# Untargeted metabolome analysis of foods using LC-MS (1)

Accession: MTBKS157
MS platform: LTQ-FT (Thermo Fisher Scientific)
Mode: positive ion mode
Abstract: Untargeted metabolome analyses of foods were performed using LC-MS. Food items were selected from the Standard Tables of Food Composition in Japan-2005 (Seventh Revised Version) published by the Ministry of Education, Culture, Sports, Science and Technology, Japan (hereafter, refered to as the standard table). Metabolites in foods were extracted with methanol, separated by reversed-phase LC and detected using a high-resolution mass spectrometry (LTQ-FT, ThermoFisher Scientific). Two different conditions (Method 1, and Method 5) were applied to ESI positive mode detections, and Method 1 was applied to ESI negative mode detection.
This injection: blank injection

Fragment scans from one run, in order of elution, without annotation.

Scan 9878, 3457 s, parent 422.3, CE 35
387.0 100
352.0 92
229.2 88
311.4 71
198.2 58
200.8 52
395.1 39
394.3 38
380.9 29
205.0 25
372.9 23
404.2 23
375.3 23
132.9 21
388.1 14
297.2 11

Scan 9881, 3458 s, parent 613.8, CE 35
594.9 100
520.6 37
351.6 30
439.9 18
378.1 7
595.7 7

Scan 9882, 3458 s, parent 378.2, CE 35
361.0 100
342.8 94
360.2 50
144.9 32
319.8 32
216.3 29
368.8 27
288.6 22
147.4 19
141.0 15
259.1 15
185.1 14
308.8 11
154.9 11
161.0 11
332.9 11
328.5 10
337.0 10
289.5 9
270.7 9
169.0 8
238.9 8

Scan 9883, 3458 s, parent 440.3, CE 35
396.1 100
311.1 89
398.9 50
308.9 41
422.3 38
313.2 38
274.0 35
403.0 33
279.5 28
380.6 26

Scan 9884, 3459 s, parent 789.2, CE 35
603.5 100
702.3 77
498.1 66
635.5 35
734.8 27
727.2 12

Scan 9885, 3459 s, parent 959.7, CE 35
952.9 100
406.9 40
714.2 22

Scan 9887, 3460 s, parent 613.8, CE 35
596.3 100
368.6 98
278.1 62
593.2 55
569.3 27
571.0 12

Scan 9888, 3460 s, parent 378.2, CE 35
360.4 100
342.9 80
366.6 59
361.2 58
145.1 51
329.3 43
319.2 27
245.0 21
288.6 19
307.7 19
302.6 12
219.1 11
277.0 11
177.0 9
217.4 7
242.8 5
336.8 5

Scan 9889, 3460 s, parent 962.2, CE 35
739.9 100
805.0 44
644.4 20
962.5 8
802.0 8

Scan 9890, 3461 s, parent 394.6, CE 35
376.6 100
377.3 73
282.9 52
279.2 23
204.2 23
331.1 22
335.8 21
163.2 17
359.0 16
235.3 15
378.3 15
278.4 14
345.3 12
351.4 11
319.4 10
271.3 9
269.4 7
353.4 7
177.2 6
290.1 6
336.4 5
211.1 5

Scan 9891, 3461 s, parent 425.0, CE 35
407.1 100
406.2 27
131.1 22
415.2 20
297.1 18
381.1 17
367.2 15
345.2 14
365.5 12
323.0 10
253.5 10
360.2 9
189.5 7
384.2 7
232.6 4

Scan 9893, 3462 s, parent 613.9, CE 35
400.2 100
568.2 99
341.5 96
566.6 94
497.3 89
596.7 88
607.1 88
501.0 69
542.9 69
508.5 67
573.9 41
325.2 31

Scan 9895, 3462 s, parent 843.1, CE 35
751.8 100
825.5 89
824.8 82
668.7 56
813.4 39
829.4 32
827.8 30
609.8 20
710.5 18

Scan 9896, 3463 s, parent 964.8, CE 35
938.6 100
946.4 92
698.6 34
853.9 17
720.2 12
271.2 10

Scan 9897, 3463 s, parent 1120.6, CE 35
1087.7 100
1099.5 87
890.3 29
790.0 27
878.1 22
432.2 20
333.7 18

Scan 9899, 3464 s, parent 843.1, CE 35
703.0 100
657.3 65
569.1 61
824.8 56
695.6 44

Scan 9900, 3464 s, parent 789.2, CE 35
603.5 100
771.3 36
352.5 29
728.8 21
521.1 18
722.9 9
745.5 9
707.8 9
674.2 8
377.3 8
780.7 8
743.2 6

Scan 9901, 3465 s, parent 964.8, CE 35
868.9 100
543.2 81
795.7 70
960.5 66
964.5 33
596.0 12

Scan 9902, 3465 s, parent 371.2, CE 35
353.2 100
329.9 29
335.4 19
146.8 11
342.0 9
311.4 8
354.1 8
252.9 8
371.2 8
259.5 8
288.1 7
347.9 7
225.1 5
325.2 5
297.3 4
309.4 4
362.1 4
187.0 3
279.3 3
122.9 2
257.9 2
215.4 2

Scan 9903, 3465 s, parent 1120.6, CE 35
686.1 100
516.1 92
867.8 75
990.1 35

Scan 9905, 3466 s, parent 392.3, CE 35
149.0 100
280.0 55
357.1 41
150.0 34
279.0 32
166.9 31
375.2 16
137.0 15
107.5 14
167.8 14
261.3 12
374.4 12
260.6 12
126.9 9
351.2 9
291.6 8
135.1 8
262.1 8
264.2 7
119.1 7
342.5 6
302.9 6

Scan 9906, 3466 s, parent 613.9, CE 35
445.4 100
408.8 73
538.3 68
596.2 68
418.3 59
584.1 58
237.3 44
604.7 40
356.2 37
521.4 35
412.9 25
211.0 22

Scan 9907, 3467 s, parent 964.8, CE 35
319.6 100
869.4 75
927.0 55
478.8 42

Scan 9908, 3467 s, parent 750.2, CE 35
732.1 100
708.9 53
326.7 37

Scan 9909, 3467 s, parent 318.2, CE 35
301.1 100
300.4 83
282.7 27
157.0 22
269.1 21
169.0 19
287.0 16
156.4 14
247.4 13
109.0 12
271.9 11
277.0 11
242.5 11
140.9 10
225.2 10
273.2 9
99.0 6
250.9 5
153.0 5
127.3 5
101.0 4
181.1 4

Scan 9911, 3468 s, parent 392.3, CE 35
279.9 100
149.1 100
150.0 76
209.5 67
167.0 61
278.8 60
374.2 53
356.8 46
261.0 37
187.3 36
325.4 25
302.9 19
123.0 18
168.1 13
302.1 7

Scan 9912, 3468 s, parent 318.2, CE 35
301.1 100
156.9 68
300.3 61
268.9 25
283.1 22
255.1 20
168.8 14
203.1 10
187.3 9
273.0 8
213.3 8
297.8 8
276.8 8
265.4 8
110.9 7
145.1 7
287.0 7
205.1 7
99.1 6
253.7 6
242.6 5
155.0 5

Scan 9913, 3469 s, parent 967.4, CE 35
300.3 100
795.9 24
362.8 9

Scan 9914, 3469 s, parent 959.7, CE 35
936.7 100
841.9 30
763.3 24
762.3 20
940.8 14
491.7 14
795.1 8
949.9 7

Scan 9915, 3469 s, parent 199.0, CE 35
181.1 100
157.8 35
97.0 29
111.0 28
128.1 27
121.0 22
83.0 18
94.9 16
107.0 15
100.0 15
107.9 15
137.0 12
93.0 12
98.0 12
163.1 11
122.0 9
86.1 9
72.0 8
80.9 7
153.0 7
98.9 7
178.3 6
